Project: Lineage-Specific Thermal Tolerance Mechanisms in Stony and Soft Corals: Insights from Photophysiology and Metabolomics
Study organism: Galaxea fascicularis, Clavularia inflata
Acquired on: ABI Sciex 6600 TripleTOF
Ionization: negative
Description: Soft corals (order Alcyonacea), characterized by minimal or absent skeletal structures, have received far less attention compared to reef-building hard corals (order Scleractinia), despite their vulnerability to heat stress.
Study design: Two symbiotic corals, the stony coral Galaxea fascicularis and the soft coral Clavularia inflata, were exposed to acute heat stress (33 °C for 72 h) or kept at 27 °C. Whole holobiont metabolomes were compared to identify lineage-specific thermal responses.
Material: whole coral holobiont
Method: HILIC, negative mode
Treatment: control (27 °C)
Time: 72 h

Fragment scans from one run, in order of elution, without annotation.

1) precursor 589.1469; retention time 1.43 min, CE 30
mz[400.1461]=999|mz[399.1406]=436|mz[156.0650]=180|mz[163.0177]=128|mz[157.0673]=106|mz[149.9989]=91|mz[199.0643]=73|mz[124.0394]=72|mz[200.0681]=70|mz[148.0083]=54|mz[211.0381]=50|mz[210.0401]=50|mz[477.3119]=49|mz[222.0797]=44|mz[136.0067]=43|mz[149.0097]=42|mz[281.1070]=42|mz[242.0659]=39|mz[223.0778]=37|mz[282.1260]=33|mz[464.3093]=32|mz[464.3287]=32

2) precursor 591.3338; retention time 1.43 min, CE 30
mz[564.3282]=999|mz[591.3421]=519|mz[532.2916]=277|mz[156.0660]=133|mz[401.1514]=107|mz[559.3093]=95|mz[153.0310]=83|mz[393.2437]=79|mz[103.0025]=27

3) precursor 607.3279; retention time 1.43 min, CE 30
mz[117.0178]=999|mz[89.0245]=285|mz[531.1578]=274|mz[253.2038]=233|mz[45.0344]=184|mz[564.3018]=130|mz[531.1395]=63

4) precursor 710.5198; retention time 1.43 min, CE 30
mz[710.5176]=999|mz[683.5120]=525|mz[681.3058]=19|mz[507.4268]=13

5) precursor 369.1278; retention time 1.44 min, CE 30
mz[126.0548]=999|mz[140.0161]=162|mz[221.0711]=90|mz[184.0575]=82|mz[192.0641]=76|mz[212.0602]=71|mz[199.0593]=64|mz[98.0237]=60|mz[197.0328]=51|mz[98.0063]=48|mz[189.0658]=42|mz[155.0725]=42|mz[157.0464]=38|mz[141.9897]=36|mz[210.0488]=35|mz[204.0699]=35|mz[155.0323]=30|mz[194.0612]=25|mz[193.0557]=25|mz[136.0076]=21

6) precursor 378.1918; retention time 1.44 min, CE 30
mz[378.1938]=999|mz[149.0374]=169|mz[209.0656]=61|mz[156.0027]=52|mz[98.0226]=50|mz[61.9899]=50|mz[168.0268]=44|mz[142.0575]=40|mz[124.0033]=37|mz[112.0364]=36|mz[177.0341]=33|mz[116.9302]=27|mz[218.9475]=25|mz[163.0529]=11|mz[151.0267]=10|mz[106.0303]=9|mz[96.0108]=8|mz[80.9628]=8

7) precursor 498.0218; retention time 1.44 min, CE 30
mz[425.0934]=999|mz[331.0861]=710|mz[346.0860]=616|mz[358.0888]=559|mz[212.0577]=465|mz[166.0164]=365|mz[337.1095]=347|mz[312.0604]=334|mz[148.0044]=331|mz[123.0083]=275|mz[339.0509]=261|mz[310.0933]=250|mz[132.9109]=232|mz[183.0338]=224|mz[471.1327]=205|mz[385.0993]=185|mz[282.1017]=179|mz[471.1153]=154|mz[117.0206]=153|mz[452.1208]=151|mz[406.0709]=143|mz[398.0704]=141

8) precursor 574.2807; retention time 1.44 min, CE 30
mz[61.9883]=999|mz[278.2160]=346|mz[385.1156]=322|mz[156.0643]=248|mz[277.2163]=214|mz[367.1111]=171|mz[210.0403]=166|mz[185.0453]=165|mz[385.1373]=119|mz[276.1997]=83|mz[275.2189]=83|mz[253.0939]=68|mz[275.2009]=65|mz[226.0683]=64|mz[124.0408]=60|mz[141.0540]=42|mz[255.1034]=34|mz[112.0179]=30|mz[210.0524]=21|mz[89.0243]=20

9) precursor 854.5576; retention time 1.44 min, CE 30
mz[736.5305]=999|mz[117.0187]=640|mz[854.5702]=326|mz[780.6005]=312|mz[750.5472]=101|mz[89.0237]=46|mz[780.5244]=37|mz[795.5580]=33|mz[780.5486]=33|mz[780.6500]=33|mz[116.9272]=32|mz[303.2419]=26

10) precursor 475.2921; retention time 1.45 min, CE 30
mz[448.2824]=999|mz[393.2408]=420|mz[152.9946]=42|mz[78.9589]=40|mz[208.0380]=22

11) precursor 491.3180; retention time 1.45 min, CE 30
mz[255.2313]=999|mz[448.2791]=391|mz[346.0891]=223|mz[253.0923]=141|mz[393.2380]=129|mz[319.0911]=120|mz[464.2955]=98|mz[319.0700]=90|mz[373.0934]=56|mz[151.0487]=41|mz[448.3065]=41|mz[233.0474]=37|mz[254.2193]=34|mz[119.0394]=21|mz[475.2897]=21|mz[113.0223]=20

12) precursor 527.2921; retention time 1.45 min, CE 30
mz[291.1981]=999|mz[483.2079]=965|mz[410.1353]=889|mz[163.0135]=561|mz[333.2660]=534|mz[196.0632]=410|mz[175.9668]=388|mz[259.0431]=236|mz[61.9877]=230|mz[80.9653]=132

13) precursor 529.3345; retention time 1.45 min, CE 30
mz[502.3265]=999|mz[447.2844]=45|mz[529.3362]=30|mz[152.9947]=28|mz[152.0094]=24|mz[447.3045]=21|mz[245.0655]=20

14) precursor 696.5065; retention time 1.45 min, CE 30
mz[696.5063]=999|mz[669.4987]=749|mz[614.4572]=24

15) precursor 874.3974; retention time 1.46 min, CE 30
mz[475.2908]=999|mz[448.2752]=459|mz[736.5223]=262|mz[61.9910]=142|mz[148.0081]=132|mz[736.5726]=65

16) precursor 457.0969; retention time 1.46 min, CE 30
mz[170.0393]=999|mz[156.0649]=638|mz[117.0224]=553

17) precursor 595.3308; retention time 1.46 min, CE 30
mz[103.0055]=999|mz[280.1201]=784|mz[272.1070]=387|mz[235.0450]=288|mz[75.0089]=284

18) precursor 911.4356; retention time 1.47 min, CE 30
mz[399.1347]=999|mz[722.5137]=520|mz[793.5871]=279|mz[735.5420]=156|mz[503.3059]=92|mz[400.1426]=91|mz[734.5428]=67|mz[503.3468]=55|mz[401.1505]=50|mz[399.1771]=49|mz[722.4802]=44

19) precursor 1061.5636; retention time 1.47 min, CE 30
mz[103.0017]=999|mz[957.5571]=730|mz[681.3433]=493|mz[379.1227]=306|mz[75.0109]=204|mz[700.3622]=167|mz[153.0268]=117|mz[89.0203]=30

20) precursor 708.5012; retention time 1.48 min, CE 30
mz[708.5000]=999|mz[681.4961]=430|mz[475.2895]=99|mz[476.3112]=68|mz[448.2708]=63|mz[519.3297]=53|mz[546.4417]=30|mz[503.3264]=23|mz[492.3008]=17|mz[448.2923]=16|mz[89.0212]=15|mz[681.4367]=14|mz[275.1968]=13|mz[179.0564]=10

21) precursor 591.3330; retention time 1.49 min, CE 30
mz[564.3253]=999|mz[591.3395]=538|mz[103.0039]=158|mz[514.2995]=110|mz[401.1298]=104|mz[564.3698]=99|mz[532.2946]=96|mz[393.2365]=82|mz[401.1519]=62|mz[75.0093]=48|mz[169.0467]=45|mz[223.0793]=31|mz[78.9186]=31|mz[402.1703]=28|mz[136.0094]=24

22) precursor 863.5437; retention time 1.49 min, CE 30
mz[836.5385]=999|mz[748.5276]=149|mz[686.5239]=51|mz[845.5518]=34|mz[459.2740]=33|mz[775.5297]=32|mz[399.1331]=31|mz[458.2806]=25|mz[351.2152]=22

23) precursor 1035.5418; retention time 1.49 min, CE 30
mz[103.0026]=999|mz[931.5424]=784|mz[655.3300]=493|mz[647.3187]=491|mz[503.3378]=360|mz[531.3629]=222|mz[75.0106]=181

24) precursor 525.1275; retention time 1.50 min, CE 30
mz[332.2677]=999|mz[331.2632]=831|mz[498.2980]=554|mz[156.0637]=359|mz[254.0848]=250|mz[289.1852]=244|mz[207.0284]=225|mz[173.9835]=172|mz[177.9831]=139|mz[170.0459]=136|mz[152.9983]=129|mz[245.1854]=123|mz[210.0317]=113|mz[116.9284]=113|mz[253.1004]=83|mz[227.0487]=79|mz[206.0031]=75|mz[198.0352]=73|mz[289.1672]=67|mz[59.0163]=60|mz[103.0031]=40

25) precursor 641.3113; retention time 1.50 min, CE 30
mz[103.0028]=999|mz[496.2843]=640|mz[148.0088]=602|mz[75.0067]=553|mz[523.2870]=511|mz[441.2440]=268|mz[117.0166]=242|mz[89.0247]=181|mz[164.0194]=163|mz[156.0685]=159|mz[136.0036]=149|mz[163.0159]=143|mz[165.0175]=123|mz[523.3099]=73

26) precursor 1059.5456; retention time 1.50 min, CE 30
mz[1059.5508]=999|mz[103.0009]=260|mz[699.3679]=226|mz[397.1375]=97|mz[699.3374]=97|mz[547.2412]=57|mz[870.5778]=36|mz[75.0078]=21

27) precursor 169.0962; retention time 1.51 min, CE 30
mz[125.0595]=999|mz[96.9592]=470|mz[107.0516]=365|mz[97.0304]=164

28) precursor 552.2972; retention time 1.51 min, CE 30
mz[256.2332]=999|mz[255.2284]=798|mz[253.0914]=311|mz[423.2822]=230|mz[61.9896]=128|mz[254.1027]=89|mz[405.2689]=75|mz[363.2628]=71|mz[254.0826]=45|mz[156.0689]=29|mz[423.2982]=29

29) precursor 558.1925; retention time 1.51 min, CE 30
mz[369.1363]=999|mz[275.1981]=599|mz[126.0573]=551|mz[153.0294]=536|mz[244.0197]=361|mz[369.1155]=222|mz[276.2153]=192|mz[192.0670]=160|mz[276.1987]=144|mz[558.1906]=136|mz[98.0101]=114|mz[337.1044]=106|mz[138.0552]=68|mz[45.9928]=59|mz[244.0283]=45|mz[212.0579]=42

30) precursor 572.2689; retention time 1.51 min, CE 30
mz[276.2050]=999|mz[275.2008]=528|mz[61.9887]=270|mz[253.0889]=120|mz[254.0928]=87|mz[365.2717]=35|mz[273.1811]=20

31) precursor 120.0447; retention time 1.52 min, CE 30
mz[79.9594]=999|mz[60.0178]=891|mz[59.0146]=681|mz[61.9919]=181

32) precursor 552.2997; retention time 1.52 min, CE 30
mz[256.2370]=999|mz[255.2303]=569|mz[423.2885]=216|mz[253.0909]=212|mz[61.9882]=154|mz[254.0981]=148|mz[437.2786]=65|mz[148.0051]=45|mz[254.2133]=39|mz[273.1868]=31|mz[405.2802]=25|mz[235.0758]=24

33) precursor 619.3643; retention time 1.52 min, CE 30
mz[592.3564]=999|mz[475.2990]=123|mz[560.3358]=80|mz[103.0040]=72|mz[400.1455]=51|mz[542.3164]=40|mz[75.0102]=39|mz[153.0616]=35|mz[268.0574]=28|mz[592.6227]=28

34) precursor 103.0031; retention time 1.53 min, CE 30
mz[45.0013]=999

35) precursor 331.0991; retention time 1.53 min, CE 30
mz[142.0158]=999|mz[186.0362]=544|mz[59.0147]=307|mz[258.9247]=257|mz[186.0305]=218|mz[132.0123]=183|mz[54.0376]=176|mz[98.0296]=158|mz[205.0685]=114|mz[159.0461]=101

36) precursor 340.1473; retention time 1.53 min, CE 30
mz[142.0898]=999|mz[98.0984]=453

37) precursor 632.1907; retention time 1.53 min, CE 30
mz[399.1386]=999|mz[142.0124]=549|mz[156.0632]=357|mz[210.0448]=207|mz[117.0166]=206|mz[148.0078]=135|mz[462.1096]=102|mz[199.0594]=90|mz[226.0754]=72|mz[504.3315]=71|mz[212.0478]=69|mz[89.0216]=60|mz[149.0089]=58|mz[118.0197]=52|mz[96.0095]=47|mz[75.0063]=27|mz[222.0702]=24

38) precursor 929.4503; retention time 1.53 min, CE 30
mz[503.3297]=999|mz[476.3079]=177|mz[811.6324]=125|mz[696.5038]=82|mz[811.6680]=80|mz[397.1218]=75|mz[415.1520]=70|mz[673.3400]=65|mz[117.0154]=37|mz[275.2028]=31|mz[148.0050]=23

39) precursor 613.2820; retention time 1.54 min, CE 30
mz[103.0024]=999|mz[75.0077]=250|mz[273.1813]=28

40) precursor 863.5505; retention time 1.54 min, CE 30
mz[836.5455]=999|mz[748.5284]=119|mz[103.0063]=85|mz[503.3305]=42|mz[448.2868]=40|mz[321.1018]=33|mz[399.1395]=25|mz[349.0553]=23

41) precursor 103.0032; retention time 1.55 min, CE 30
mz[44.9992]=999

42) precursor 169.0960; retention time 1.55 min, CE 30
mz[125.0596]=999|mz[96.9594]=760|mz[151.0372]=300|mz[43.0206]=266|mz[138.9786]=191|mz[96.9656]=160|mz[79.9566]=145|mz[79.0548]=108|mz[107.0575]=84|mz[97.0271]=80

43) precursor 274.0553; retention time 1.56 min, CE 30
mz[75.0109]=999|mz[124.0146]=471|mz[211.0638]=461|mz[61.9897]=143|mz[103.0022]=123|mz[95.0133]=118|mz[150.0472]=111|mz[109.0178]=32

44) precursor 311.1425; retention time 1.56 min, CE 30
mz[150.0568]=999|mz[61.9878]=401|mz[59.0126]=235|mz[122.0222]=113|mz[42.0023]=99

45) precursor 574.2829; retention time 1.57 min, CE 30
mz[61.9889]=999|mz[385.1227]=179|mz[367.1087]=118|mz[156.0659]=109|mz[277.2119]=106|mz[278.2155]=90|mz[185.0462]=79|mz[276.2045]=74|mz[226.0728]=44|mz[210.0386]=43|mz[275.1902]=29|mz[566.3303]=23|mz[296.0679]=21|mz[148.0045]=21

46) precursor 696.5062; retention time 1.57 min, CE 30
mz[696.5070]=999|mz[669.4940]=778|mz[614.4556]=17

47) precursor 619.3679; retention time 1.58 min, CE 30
mz[592.3597]=999|mz[619.3747]=921|mz[560.3248]=72|mz[421.2683]=34|mz[542.3023]=31|mz[103.0017]=26

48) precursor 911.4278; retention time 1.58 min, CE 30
mz[399.1360]=999|mz[722.5135]=100|mz[503.3195]=61|mz[401.1291]=59|mz[722.4880]=43|mz[619.3524]=35|mz[367.1154]=25|mz[400.1374]=24

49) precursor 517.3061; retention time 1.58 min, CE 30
mz[490.2956]=999|mz[490.3242]=540|mz[281.2473]=514|mz[490.3425]=261|mz[435.2878]=246|mz[153.0348]=109|mz[517.3077]=107|mz[156.0642]=103|mz[152.9949]=87|mz[163.0164]=75|mz[251.2009]=56|mz[112.0369]=50|mz[435.2347]=49|mz[435.2736]=49|mz[435.3013]=49

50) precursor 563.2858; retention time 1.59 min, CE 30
mz[536.2689]=999|mz[163.0169]=826|mz[248.9751]=284|mz[164.0151]=276|mz[327.2343]=260|mz[476.3112]=235|mz[476.3326]=235|mz[327.2180]=195|mz[222.0865]=161|mz[136.0012]=126|mz[253.0872]=114|mz[166.0132]=93|mz[137.0070]=84

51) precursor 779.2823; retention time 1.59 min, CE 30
mz[399.1345]=999|mz[705.5758]=664|mz[399.1566]=624|mz[273.1918]=310|mz[253.0845]=298|mz[229.2023]=189|mz[273.1820]=103

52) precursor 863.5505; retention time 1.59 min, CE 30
mz[836.5472]=999|mz[863.5555]=305|mz[836.5052]=86|mz[748.5352]=81|mz[748.5120]=71|mz[303.2350]=65|mz[836.5959]=64|mz[464.3163]=64|mz[399.1398]=59|mz[163.0142]=28

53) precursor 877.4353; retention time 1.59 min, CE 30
mz[503.3181]=999|mz[476.3182]=306|mz[850.5594]=131|mz[877.4324]=91|mz[803.6113]=79|mz[487.3029]=74|mz[475.2929]=73|mz[477.3024]=61|mz[815.5988]=48|mz[803.5724]=48|mz[352.1404]=42|mz[503.3468]=38|mz[486.3065]=37|mz[239.0651]=26

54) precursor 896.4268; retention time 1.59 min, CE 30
mz[503.3267]=999|mz[792.5924]=540|mz[734.5025]=370|mz[822.6084]=342|mz[822.5835]=208|mz[385.1199]=201|mz[733.5141]=162|mz[476.3099]=112|mz[365.2654]=98|mz[896.4345]=77|mz[822.5588]=73|mz[733.4920]=69|mz[733.5300]=69|mz[303.2240]=59|mz[707.4931]=45|mz[504.3193]=38|mz[185.0472]=35|mz[777.5754]=24|mz[750.5325]=23|mz[75.0070]=22|mz[646.2839]=22

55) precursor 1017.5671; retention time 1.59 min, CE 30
mz[957.5660]=999|mz[681.3467]=394|mz[655.3297]=373|mz[301.2145]=295|mz[699.3598]=284|mz[673.3433]=230|mz[397.1307]=166|mz[503.3224]=156|mz[379.1219]=149|mz[275.1933]=98|mz[1017.5710]=89|mz[504.3201]=86|mz[415.1429]=85|mz[505.3330]=66|mz[673.3130]=54|mz[679.1793]=36|mz[275.2089]=26|mz[907.4911]=21

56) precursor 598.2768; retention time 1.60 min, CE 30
mz[301.2159]=999|mz[302.2259]=900|mz[302.2113]=600|mz[191.0296]=477

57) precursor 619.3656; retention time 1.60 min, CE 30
mz[592.3543]=999|mz[619.3668]=771|mz[560.3391]=93|mz[403.2689]=47|mz[448.2902]=44|mz[475.2931]=40|mz[421.2683]=38|mz[542.3318]=37|mz[103.0031]=21

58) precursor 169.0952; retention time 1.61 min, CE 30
mz[125.0624]=999|mz[95.0546]=871|mz[96.9592]=502|mz[55.0219]=426|mz[41.0063]=245

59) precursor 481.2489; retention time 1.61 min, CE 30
mz[245.0421]=999|mz[253.2171]=580|mz[126.0561]=348|mz[481.2520]=320|mz[227.0415]=275|mz[245.0636]=228|mz[129.0193]=207|mz[170.0436]=190|mz[142.0485]=130|mz[167.0418]=94|mz[156.0616]=91|mz[153.0296]=90|mz[61.9883]=86|mz[127.0618]=82|mz[210.0420]=53|mz[168.0672]=47

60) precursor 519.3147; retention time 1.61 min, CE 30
mz[492.3095]=999|mz[283.2628]=736|mz[437.2727]=42|mz[152.9953]=27|mz[492.3654]=25

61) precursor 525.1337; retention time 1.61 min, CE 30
mz[332.2698]=999|mz[221.0354]=196|mz[299.0562]=195|mz[289.1714]=192|mz[278.0257]=188|mz[253.0979]=180|mz[492.3427]=167|mz[270.0315]=155|mz[220.0233]=154|mz[399.1314]=150|mz[250.0735]=149|mz[169.9920]=147|mz[156.0660]=118|mz[236.0561]=116|mz[331.2547]=103|mz[331.2692]=103|mz[245.9986]=89|mz[231.9800]=86|mz[170.0743]=74|mz[336.2319]=69|mz[245.1889]=59|mz[198.0314]=53

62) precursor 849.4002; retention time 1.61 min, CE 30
mz[475.2908]=999|mz[811.6422]=132|mz[448.2724]=73|mz[810.6338]=49|mz[810.6577]=49|mz[61.9889]=36|mz[815.6149]=33|mz[148.0043]=28|mz[475.2644]=25

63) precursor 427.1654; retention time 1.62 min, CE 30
mz[169.0418]=999|mz[302.1483]=801|mz[283.1252]=517|mz[61.9858]=484|mz[126.0558]=345|mz[342.0734]=284|mz[75.0051]=266|mz[130.0934]=175
